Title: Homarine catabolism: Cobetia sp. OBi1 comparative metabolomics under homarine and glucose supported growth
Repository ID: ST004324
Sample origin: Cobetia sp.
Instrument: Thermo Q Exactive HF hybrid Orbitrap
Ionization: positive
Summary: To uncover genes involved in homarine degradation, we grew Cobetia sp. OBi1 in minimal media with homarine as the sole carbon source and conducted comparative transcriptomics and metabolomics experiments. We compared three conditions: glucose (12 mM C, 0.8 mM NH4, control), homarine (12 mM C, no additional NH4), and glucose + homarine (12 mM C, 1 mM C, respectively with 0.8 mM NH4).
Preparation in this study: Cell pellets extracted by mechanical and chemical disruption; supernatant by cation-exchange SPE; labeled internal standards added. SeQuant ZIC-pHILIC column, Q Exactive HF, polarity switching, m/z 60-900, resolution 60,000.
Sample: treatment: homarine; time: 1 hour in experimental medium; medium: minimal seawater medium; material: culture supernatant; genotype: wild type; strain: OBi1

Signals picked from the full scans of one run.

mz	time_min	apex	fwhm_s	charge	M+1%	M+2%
210.113	2.94	2.7e4	17	-	-	-
152.107	2.94	2.5e4	10	-	-	-
79.042	2.94	2.4e4	6	-	-	-
358.234	2.94	2.1e4	12	-	-	-
121.029	2.96	3.1e4	33	-	-	-
175.040	2.96	3.0e4	15	-	-	-
135.077	2.96	3.0e4	10	-	-	-
329.149	2.96	2.7e4	36	-	-	-
149.060	2.96	2.6e4	8	-	-	-
158.082	2.97	2.6e4	39	-	-	-
162.103	2.97	2.2e4	10	-	-	-
450.341	2.97	2.2e4	11	-	-	-
126.078	2.99	1.1e5	5	-	-	-
115.095	2.99	3.3e4	79	-	-	-
82.066	2.99	3.2e4	35	-	-	-
193.134	2.99	2.8e4	16	-	-	-
107.086	2.99	2.1e4	12	-	-	-
77.039	2.99	1.9e4	26	-	-	-
137.035	3.00	3.5e4	22	-	-	-
316.197	3.00	2.6e4	8	-	-	-
214.144	3.00	2.3e4	11	-	-	-
228.124	3.00	2.1e4	16	-	-	-
131.076	3.02	8.1e4	19	-	-	-
113.046	3.02	3.4e4	15	-	-	-
115.051	3.02	2.5e4	6	-	-	-
437.044	3.02	2.5e4	17	-	-	-
148.051	3.02	2.5e4	6	-	-	-
197.129	3.02	2.1e4	8	-	-	-
313.177	3.02	2.0e4	12	-	-	-
246.243	3.03	3.8e4	151	-	-	-
680.481	3.03	3.6e4	47	-	-	-
230.085	3.03	3.5e4	51	-	-	-
202.108	3.03	2.9e4	17	-	-	-
231.077	3.03	2.9e4	17	-	-	-
211.108	3.05	3.3e4	19	-	-	-
109.102	3.05	2.7e4	40	-	-	-
158.097	3.05	2.7e4	35	-	-	-
259.166	3.05	2.5e4	19	-	-	-
114.055	3.05	2.3e4	15	-	-	-
126.078	3.06	1.2e5	5	-	-	-
